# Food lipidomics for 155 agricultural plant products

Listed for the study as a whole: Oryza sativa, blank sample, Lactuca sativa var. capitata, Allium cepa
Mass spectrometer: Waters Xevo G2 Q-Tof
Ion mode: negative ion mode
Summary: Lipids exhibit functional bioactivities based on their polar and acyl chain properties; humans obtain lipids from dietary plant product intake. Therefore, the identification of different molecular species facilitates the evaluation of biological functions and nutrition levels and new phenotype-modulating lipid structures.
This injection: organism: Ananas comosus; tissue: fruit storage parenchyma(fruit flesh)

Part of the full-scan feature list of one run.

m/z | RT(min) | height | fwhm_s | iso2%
698.481 | 6.05 | 2.9e2 | 2 | -
195.811 | 6.05 | 6.5e2 | 2 | -
144.880 | 6.05 | 6.0e2 | 4 | -
159.972 | 6.05 | 5.9e2 | 1 | -
1006.786 | 6.05 | 4.7e2 | 3 | -
1189.721 | 6.05 | 2.8e2 | 1 | -
1078.726 | 6.05 | 2.8e2 | 2 | -
858.645 | 6.06 | 5.7e2 | 4 | -
924.601 | 6.06 | 4.9e2 | 3 | -
1065.738 | 6.06 | 5.2e2 | 1 | -
219.842 | 6.06 | 3.2e2 | 2 | -
133.039 | 6.06 | 1.9e2 | 1 | -
101.934 | 6.07 | 4.2e2 | 3 | -
197.808 | 6.07 | 4.1e2 | 8 | -
1014.691 | 6.07 | 4.0e2 | 3 | -
891.683 | 6.07 | 3.3e2 | 2 | -
191.019 | 6.07 | 2.9e2 | 2 | -
875.653 | 6.07 | 2.2e2 | 2 | -
697.488 | 6.07 | 5.0e2 | 5 | -
917.703 | 6.07 | 4.9e2 | 2 | -
115.002 | 6.07 | 4.6e2 | 2 | -
1067.723 | 6.07 | 3.2e2 | 3 | -
115.007 | 6.08 | 3.3e2 | 1 | -
890.675 | 6.08 | 6.3e2 | 3 | -
695.474 | 6.08 | 5.0e2 | 2 | -
134.036 | 6.08 | 3.5e2 | 2 | -
1065.716 | 6.09 | 2.9e2 | 4 | -
146.881 | 6.09 | 2.3e2 | 1 | -
124.055 | 6.10 | 4.4e2 | 2 | -
705.607 | 6.10 | 4.2e2 | 3 | -
759.627 | 6.10 | 4.0e2 | 2 | -
199.804 | 6.10 | 2.9e2 | 3 | -
674.489 | 6.10 | 4.8e2 | 4 | -
858.649 | 6.10 | 3.8e2 | 3 | -
144.923 | 6.10 | 3.0e2 | 3 | -
1092.739 | 6.10 | 2.8e2 | 4 | -
1015.735 | 6.10 | 1.9e2 | 3 | -
130.041 | 6.11 | 2.1e2 | 2 | -
1054.757 | 6.11 | 2.1e2 | 2 | -
891.677 | 6.11 | 1.9e2 | 3 | -
760.648 | 6.11 | 4.8e2 | 4 | -
733.633 | 6.11 | 4.8e2 | 4 | -
672.463 | 6.11 | 4.4e2 | 3 | -
1089.738 | 6.11 | 4.1e2 | 2 | -
856.636 | 6.11 | 5.1e2 | 4 | -
159.974 | 6.11 | 4.5e2 | 3 | -
873.625 | 6.11 | 3.4e2 | 3 | -
1077.773 | 6.11 | 3.0e2 | 2 | -
815.630 | 6.11 | 2.3e2 | 1 | -
757.441 | 6.11 | 2.1e2 | 1 | -
320.722 | 6.12 | 6.0e2 | 4 | -
873.658 | 6.12 | 5.2e2 | 3 | -
667.645 | 6.12 | 3.6e2 | 2 | -
134.037 | 6.12 | 2.7e2 | 2 | -
751.666 | 6.12 | 2.4e2 | 2 | -
764.618 | 6.12 | 2.0e2 | 2 | -
858.633 | 6.13 | 4.0e2 | 2 | -
870.607 | 6.13 | 3.9e2 | 4 | -
734.629 | 6.13 | 2.2e2 | 3 | -
696.649 | 6.13 | 4.9e2 | 4 | -
888.669 | 6.13 | 3.7e2 | 2 | -
857.619 | 6.13 | 2.3e2 | 2 | -
106.041 | 6.14 | 2.8e2 | 3 | -
219.849 | 6.14 | 2.7e2 | 2 | -
299.203 | 6.14 | 4.6e2 | 2 | -
142.883 | 6.14 | 4.4e2 | 3 | -
1006.745 | 6.14 | 6.0e2 | 5 | -
1103.676 | 6.14 | 4.6e2 | 4 | -
1073.735 | 6.14 | 2.6e2 | 2 | -
1105.702 | 6.14 | 2.2e2 | 2 | -
674.474 | 6.15 | 3.2e2 | 4 | -
873.658 | 6.15 | 7.0e2 | 1 | -
101.930 | 6.15 | 2.4e2 | 4 | -
1032.733 | 6.16 | 3.9e2 | 2 | -
1123.710 | 6.16 | 3.8e2 | 2 | -
1063.699 | 6.16 | 3.7e2 | 2 | -
1071.726 | 6.16 | 3.1e2 | 3 | -
852.643 | 6.16 | 2.2e2 | 3 | -
1066.733 | 6.16 | 7.0e2 | 5 | -
1101.710 | 6.16 | 6.5e2 | 2 | -
1062.682 | 6.16 | 3.6e2 | 2 | -
1163.715 | 6.16 | 3.3e2 | 1 | -
852.627 | 6.16 | 1.9e2 | 4 | -
115.006 | 6.16 | 4.3e2 | 2 | -
199.808 | 6.16 | 3.1e2 | 2 | -
1061.722 | 6.16 | 2.6e2 | 2 | -
187.941 | 6.16 | 2.0e2 | 2 | -
116.928 | 6.17 | 2.1e2 | 1 | -
197.805 | 6.17 | 5.2e2 | 4 | -
320.715 | 6.17 | 4.9e2 | 2 | -
300.202 | 6.17 | 3.2e2 | 2 | -
107.026 | 6.17 | 2.4e2 | 5 | -
1127.677 | 6.18 | 3.5e2 | 3 | -
1127.764 | 6.18 | 3.3e2 | 2 | -
1104.665 | 6.18 | 2.4e2 | 3 | -
255.826 | 6.18 | 1.9e2 | 2 | -
700.498 | 6.18 | 5.3e2 | 3 | -
670.454 | 6.18 | 3.8e2 | 5 | -
863.661 | 6.18 | 2.3e2 | 2 | -
696.468 | 6.19 | 4.9e2 | 3 | -
912.714 | 6.19 | 4.3e2 | 4 | -
1057.775 | 6.19 | 1.9e2 | 3 | -
697.479 | 6.19 | 5.3e2 | 2 | -
1114.743 | 6.19 | 4.8e2 | 1 | -
195.806 | 6.19 | 4.5e2 | 2 | -
111.008 | 6.19 | 3.6e2 | 2 | -
873.678 | 6.19 | 3.1e2 | 2 | -
851.646 | 6.20 | 6.5e2 | 2 | -
322.715 | 6.20 | 5.2e2 | 5 | -
299.203 | 6.20 | 4.9e2 | 2 | -
1072.732 | 6.20 | 2.5e2 | 2 | -
1129.698 | 6.20 | 4.6e2 | 2 | -
191.021 | 6.21 | 4.9e2 | 3 | -
1006.760 | 6.21 | 4.9e2 | 2 | -
219.845 | 6.21 | 4.5e2 | 3 | -
1088.720 | 6.21 | 4.0e2 | 3 | -
852.642 | 6.21 | 3.1e2 | 3 | -
870.622 | 6.21 | 2.7e2 | 2 | -
992.754 | 6.21 | 2.1e2 | 3 | -
1130.707 | 6.22 | 4.0e2 | 3 | -
877.652 | 6.22 | 4.0e2 | 2 | -
1089.710 | 6.22 | 3.8e2 | 1 | -
324.706 | 6.22 | 3.6e2 | 3 | -
1093.769 | 6.22 | 3.2e2 | 2 | -
121.041 | 6.22 | 2.5e2 | 2 | -
695.468 | 6.22 | 4.7e2 | 1 | -
862.660 | 6.22 | 3.0e2 | 2 | -
130.044 | 6.22 | 2.4e2 | 2 | -
1163.793 | 6.22 | 2.3e2 | 3 | -
1115.740 | 6.23 | 3.8e2 | 1 | -
1127.732 | 6.23 | 3.2e2 | 2 | -
1114.722 | 6.23 | 3.1e2 | 2 | -
1087.725 | 6.23 | 2.6e2 | 3 | -
904.675 | 6.23 | 3.0e2 | 2 | -
148.052 | 6.23 | 2.8e2 | 6 | -
670.462 | 6.23 | 2.2e2 | 3 | -
162.888 | 6.24 | 4.5e2 | 2 | -
851.651 | 6.24 | 4.2e2 | 1 | -
1094.736 | 6.24 | 2.4e2 | 3 | -
944.737 | 6.24 | 2.0e2 | 2 | -
873.664 | 6.25 | 4.0e2 | 3 | -
134.040 | 6.25 | 6.3e2 | 2 | -
1102.777 | 6.25 | 5.2e2 | 2 | -
195.812 | 6.25 | 3.8e2 | 3 | -
701.506 | 6.25 | 2.7e2 | 3 | -
734.456 | 6.26 | 6.6e2 | 2 | -
980.762 | 6.26 | 6.3e2 | 2 | -
1119.763 | 6.26 | 2.7e2 | 2 | -
199.805 | 6.26 | 4.6e2 | 2 | -
136.049 | 6.26 | 3.3e2 | 2 | -
870.637 | 6.26 | 2.5e2 | 3 | -
111.011 | 6.26 | 2.1e2 | 3 | -
142.882 | 6.27 | 5.8e2 | 3 | -
324.714 | 6.27 | 3.0e2 | 3 | -
762.483 | 6.27 | 2.7e2 | 2 | -
133.041 | 6.27 | 2.0e2 | 2 | -
191.019 | 6.27 | 4.0e2 | 3 | -
982.770 | 6.27 | 2.2e2 | 2 | -
299.199 | 6.27 | 5.0e2 | 2 | -
1017.754 | 6.27 | 4.8e2 | 1 | -
1118.766 | 6.27 | 3.6e2 | 1 | -
134.898 | 6.28 | 4.0e2 | 3 | -
758.470 | 6.28 | 3.1e2 | 2 | -
899.697 | 6.28 | 2.9e2 | 2 | -
197.808 | 6.28 | 5.1e2 | 2 | -
1031.746 | 6.28 | 4.0e2 | 3 | -
1093.740 | 6.28 | 3.5e2 | 2 | -
1102.778 | 6.29 | 4.4e2 | 3 | -
870.624 | 6.29 | 3.4e2 | 2 | -
700.500 | 6.29 | 3.5e2 | 3 | -
114.998 | 6.30 | 3.4e2 | 2 | -
1091.740 | 6.30 | 4.7e2 | 6 | -
1055.780 | 6.30 | 4.6e2 | 3 | -
888.677 | 6.30 | 3.5e2 | 1 | -
123.057 | 6.30 | 2.4e2 | 2 | -
1092.728 | 6.30 | 2.1e2 | 2 | -
872.624 | 6.30 | 5.3e2 | 1 | -
1441.917 | 6.30 | 2.9e2 | 3 | -
320.719 | 6.31 | 4.6e2 | 6 | -
187.940 | 6.31 | 3.2e2 | 2 | -
1056.787 | 6.31 | 3.5e2 | 2 | -
451.455 | 6.31 | 3.0e2 | 1 | -
670.445 | 6.32 | 4.5e2 | 1 | -
101.933 | 6.32 | 3.9e2 | 2 | -
762.493 | 6.32 | 3.1e2 | 2 | -
900.695 | 6.32 | 2.8e2 | 2 | -
873.674 | 6.32 | 2.4e2 | 2 | -
771.452 | 6.32 | 2.1e2 | 3 | -
1057.772 | 6.32 | 2.1e2 | 2 | -
861.682 | 6.32 | 3.6e2 | 2 | -
139.010 | 6.32 | 2.3e2 | 3 | -
980.772 | 6.33 | 6.0e2 | 2 | -
736.476 | 6.33 | 2.1e2 | 4 | -
142.883 | 6.33 | 3.5e2 | 1 | -
701.506 | 6.33 | 2.3e2 | 2 | -
842.644 | 6.33 | 2.5e2 | 2 | -
121.042 | 6.33 | 2.2e2 | 5 | -
299.208 | 6.34 | 4.4e2 | 2 | -
913.611 | 6.34 | 2.3e2 | 3 | -
697.476 | 6.34 | 6.2e2 | 4 | -
744.665 | 6.34 | 3.4e2 | 2 | -
1091.772 | 6.34 | 2.7e2 | 3 | -
674.492 | 6.35 | 5.5e2 | 2 | -
109.042 | 6.35 | 6.5e2 | 3 | -
871.650 | 6.35 | 5.6e2 | 2 | -
1080.749 | 6.35 | 3.2e2 | 2 | -
670.457 | 6.35 | 2.7e2 | 3 | -
1017.752 | 6.36 | 5.0e2 | 3 | -
115.004 | 6.36 | 3.8e2 | 3 | -
219.842 | 6.36 | 3.4e2 | 3 | -
765.674 | 6.36 | 2.2e2 | 2 | -
700.500 | 6.36 | 4.7e2 | 3 | -
146.881 | 6.36 | 1.9e2 | 2 | -
773.658 | 6.36 | 6.4e2 | 3 | -
748.643 | 6.36 | 3.8e2 | 4 | -
299.200 | 6.36 | 3.6e2 | 1 | -
747.650 | 6.36 | 3.0e2 | 3 | -
870.648 | 6.37 | 6.9e2 | 2 | -
320.713 | 6.37 | 5.5e2 | 1 | -
710.663 | 6.37 | 4.3e2 | 4 | -
698.475 | 6.37 | 2.4e2 | 3 | -
200.857 | 6.37 | 2.5e2 | 3 | -
733.444 | 6.37 | 2.3e2 | 1 | -
144.879 | 6.38 | 5.3e2 | 6 | -
746.648 | 6.38 | 5.3e2 | 2 | -
757.674 | 6.38 | 4.1e2 | 4 | -
774.664 | 6.38 | 3.8e2 | 3 | -
199.804 | 6.38 | 6.0e2 | 2 | -
142.883 | 6.39 | 3.8e2 | 4 | -
1065.733 | 6.39 | 2.2e2 | 2 | -
300.204 | 6.39 | 1.9e2 | 5 | -
1073.740 | 6.40 | 4.7e2 | 2 | -
695.465 | 6.40 | 3.4e2 | 5 | -
1070.785 | 6.40 | 2.9e2 | 4 | -
430.624 | 6.40 | 2.0e2 | 4 | -
871.635 | 6.40 | 2.0e2 | 3 | -
1105.693 | 6.41 | 5.0e2 | 4 | -
115.921 | 6.41 | 3.4e2 | 4 | -
142.878 | 6.41 | 2.2e2 | 4 | -
257.815 | 6.41 | 2.1e2 | 3 | -
1063.721 | 6.42 | 3.8e2 | 5 | -
162.894 | 6.42 | 2.7e2 | 4 | -
1090.737 | 6.44 | 6.5e2 | 6 | -
1041.732 | 6.44 | 3.2e2 | 5 | -
191.021 | 6.44 | 2.8e2 | 9 | -
106.038 | 6.44 | 2.1e2 | 4 | -
130.040 | 6.44 | 2.0e2 | 4 | -
197.811 | 6.44 | 5.5e2 | 5 | -
115.005 | 6.44 | 3.9e2 | 3 | -
555.475 | 6.44 | 3.1e2 | 4 | -
1153.707 | 6.44 | 2.4e2 | 4 | -
219.847 | 6.45 | 2.9e2 | 6 | -
324.710 | 6.46 | 2.0e2 | 6 | -
671.457 | 6.46 | 6.5e2 | 2 | -
758.464 | 6.46 | 3.5e2 | 3 | -
1129.757 | 6.46 | 3.2e2 | 2 | -
1115.762 | 6.46 | 2.4e2 | 3 | -
144.883 | 6.47 | 4.6e2 | 3 | -
245.949 | 6.47 | 3.4e2 | 2 | -
221.902 | 6.47 | 2.4e2 | 4 | -
322.714 | 6.47 | 3.8e2 | 5 | -
1099.782 | 6.47 | 2.7e2 | 4 | -
1094.782 | 6.48 | 4.4e2 | 1 | -
119.025 | 6.48 | 2.8e2 | 2 | -
139.009 | 6.48 | 2.5e2 | 4 | -
121.042 | 6.48 | 2.0e2 | 3 | -
142.885 | 6.49 | 6.5e2 | 1 | -
1095.756 | 6.49 | 4.3e2 | 4 | -
1130.744 | 6.49 | 3.8e2 | 3 | -
101.933 | 6.49 | 3.7e2 | 1 | -
758.447 | 6.49 | 2.8e2 | 2 | -
182.838 | 6.49 | 2.7e2 | 2 | -
874.670 | 6.50 | 3.3e2 | 1 | -
299.198 | 6.50 | 4.8e2 | 3 | -
115.001 | 6.50 | 4.0e2 | 5 | -
136.049 | 6.50 | 3.0e2 | 1 | -
993.761 | 6.50 | 2.8e2 | 3 | -
1129.736 | 6.50 | 6.1e2 | 2 | -
1132.684 | 6.50 | 2.0e2 | 2 | -
123.055 | 6.51 | 2.4e2 | 3 | -
111.009 | 6.51 | 1.9e2 | 3 | -
102.933 | 6.51 | 3.0e2 | 2 | -
1094.758 | 6.52 | 3.3e2 | 2 | -
227.939 | 6.52 | 2.4e2 | 2 | -
697.482 | 6.52 | 5.8e2 | 6 | -
187.941 | 6.52 | 2.1e2 | 2 | -
914.702 | 6.53 | 2.8e2 | 3 | -
101.934 | 6.53 | 3.0e2 | 3 | -
221.839 | 6.53 | 2.5e2 | 1 | -
1117.763 | 6.53 | 2.2e2 | 2 | -
159.970 | 6.53 | 3.1e2 | 2 | -
670.455 | 6.54 | 3.6e2 | 3 | -
148.054 | 6.54 | 2.7e2 | 3 | -
107.024 | 6.54 | 2.1e2 | 3 | -
1104.770 | 6.55 | 3.3e2 | 4 | -
136.055 | 6.55 | 2.1e2 | 2 | -
913.685 | 6.55 | 4.3e2 | 2 | -
872.631 | 6.55 | 3.2e2 | 3 | -
696.653 | 6.55 | 2.0e2 | 3 | -
693.445 | 6.56 | 3.7e2 | 1 | -
102.932 | 6.56 | 3.7e2 | 2 | -
219.847 | 6.56 | 2.9e2 | 5 | -
187.942 | 6.56 | 2.1e2 | 3 | -
134.894 | 6.56 | 1.9e2 | 2 | -
144.879 | 6.56 | 4.1e2 | 2 | -
762.497 | 6.56 | 2.3e2 | 3 | -
197.809 | 6.56 | 6.1e2 | 3 | -
1057.788 | 6.56 | 3.8e2 | 1 | -
672.470 | 6.57 | 4.3e2 | 3 | -
115.921 | 6.57 | 6.4e2 | 2 | -
320.718 | 6.58 | 4.6e2 | 6 | -
159.976 | 6.58 | 6.5e2 | 2 | -
199.809 | 6.58 | 3.4e2 | 1 | -
231.932 | 6.58 | 2.4e2 | 3 | -
322.719 | 6.59 | 3.3e2 | 4 | -
146.968 | 6.59 | 2.6e2 | 3 | -
322.715 | 6.59 | 5.2e2 | 6 | -
1059.818 | 6.59 | 3.5e2 | 1 | -
106.041 | 6.59 | 2.6e2 | 3 | -
732.649 | 6.59 | 2.5e2 | 2 | -
731.659 | 6.60 | 4.0e2 | 2 | -
115.003 | 6.60 | 3.4e2 | 2 | -
1443.936 | 6.60 | 2.6e2 | 2 | -
669.442 | 6.60 | 5.8e2 | 3 | -
698.483 | 6.60 | 2.4e2 | 2 | -
1057.787 | 6.61 | 7.0e2 | 2 | -
142.882 | 6.61 | 6.4e2 | 2 | -
227.934 | 6.61 | 4.3e2 | 1 | -
219.845 | 6.61 | 6.4e2 | 2 | -
144.924 | 6.61 | 2.7e2 | 4 | -
134.894 | 6.61 | 2.0e2 | 2 | -
842.666 | 6.61 | 3.8e2 | 3 | -
854.654 | 6.62 | 5.9e2 | 4 | -
195.813 | 6.63 | 5.2e2 | 3 | -
162.894 | 6.63 | 2.6e2 | 2 | -
888.693 | 6.64 | 6.8e2 | 3 | -
732.636 | 6.64 | 3.7e2 | 3 | -
982.753 | 6.64 | 3.5e2 | 3 | -
221.845 | 6.64 | 6.4e2 | 2 | -
842.656 | 6.64 | 5.1e2 | 2 | -
693.452 | 6.64 | 3.6e2 | 2 | -
887.694 | 6.64 | 5.0e2 | 3 | -
701.516 | 6.65 | 3.6e2 | 1 | -
691.429 | 6.65 | 3.0e2 | 2 | -
134.897 | 6.66 | 2.3e2 | 2 | -
219.840 | 6.66 | 3.6e2 | 2 | -
674.481 | 6.67 | 4.1e2 | 5 | -
107.024 | 6.67 | 2.3e2 | 2 | -
1019.777 | 6.67 | 2.2e2 | 2 | -
299.200 | 6.67 | 5.4e2 | 3 | -
142.886 | 6.67 | 2.7e2 | 2 | -
669.450 | 6.67 | 6.3e2 | 3 | -
697.477 | 6.67 | 5.3e2 | 2 | -
700.498 | 6.67 | 4.5e2 | 4 | -
758.463 | 6.67 | 2.4e2 | 2 | -
320.716 | 6.68 | 5.0e2 | 4 | -
130.040 | 6.68 | 2.3e2 | 2 | -
101.934 | 6.69 | 4.2e2 | 4 | -
199.805 | 6.69 | 3.2e2 | 2 | -
146.964 | 6.69 | 2.4e2 | 2 | -
134.035 | 6.69 | 1.9e2 | 5 | -
1071.790 | 6.69 | 5.2e2 | 2 | -
121.043 | 6.69 | 3.0e2 | 2 | -
219.846 | 6.69 | 2.4e2 | 2 | -
1141.801 | 6.69 | 1.9e2 | 3 | -
914.715 | 6.69 | 3.0e2 | 2 | -
123.056 | 6.69 | 2.5e2 | 1 | -
160.891 | 6.69 | 2.2e2 | 2 | -
1105.748 | 6.70 | 4.4e2 | 2 | -
195.811 | 6.70 | 3.2e2 | 4 | -
187.945 | 6.70 | 2.8e2 | 2 | -
695.470 | 6.71 | 6.9e2 | 3 | -
324.711 | 6.71 | 4.6e2 | 2 | -
322.719 | 6.71 | 3.9e2 | 2 | -
1092.756 | 6.71 | 3.7e2 | 3 | -
697.483 | 6.72 | 4.0e2 | 1 | -
144.923 | 6.72 | 2.8e2 | 1 | -
115.005 | 6.73 | 3.2e2 | 3 | -
200.860 | 6.73 | 3.1e2 | 2 | -
197.809 | 6.73 | 6.3e2 | 4 | -
102.934 | 6.73 | 2.5e2 | 2 | -
698.497 | 6.73 | 1.9e2 | 2 | -
122.039 | 6.74 | 2.0e2 | 2 | -
1445.918 | 6.74 | 5.4e2 | 2 | -
1446.956 | 6.74 | 3.6e2 | 6 | -
1447.931 | 6.74 | 2.0e2 | 3 | -
697.481 | 6.75 | 6.8e2 | 3 | -
693.451 | 6.75 | 3.8e2 | 2 | -
320.713 | 6.75 | 3.7e2 | 3 | -
187.940 | 6.75 | 4.4e2 | 2 | -
136.052 | 6.75 | 3.7e2 | 2 | -
324.719 | 6.75 | 2.9e2 | 2 | -
322.715 | 6.75 | 4.7e2 | 2 | -
142.881 | 6.75 | 4.4e2 | 3 | -
146.965 | 6.75 | 2.2e2 | 2 | -
299.206 | 6.76 | 5.1e2 | 3 | -
137.032 | 6.76 | 2.6e2 | 5 | -
121.040 | 6.76 | 2.3e2 | 5 | -
182.838 | 6.76 | 1.9e2 | 2 | -
1009.788 | 6.76 | 2.6e2 | 2 | -
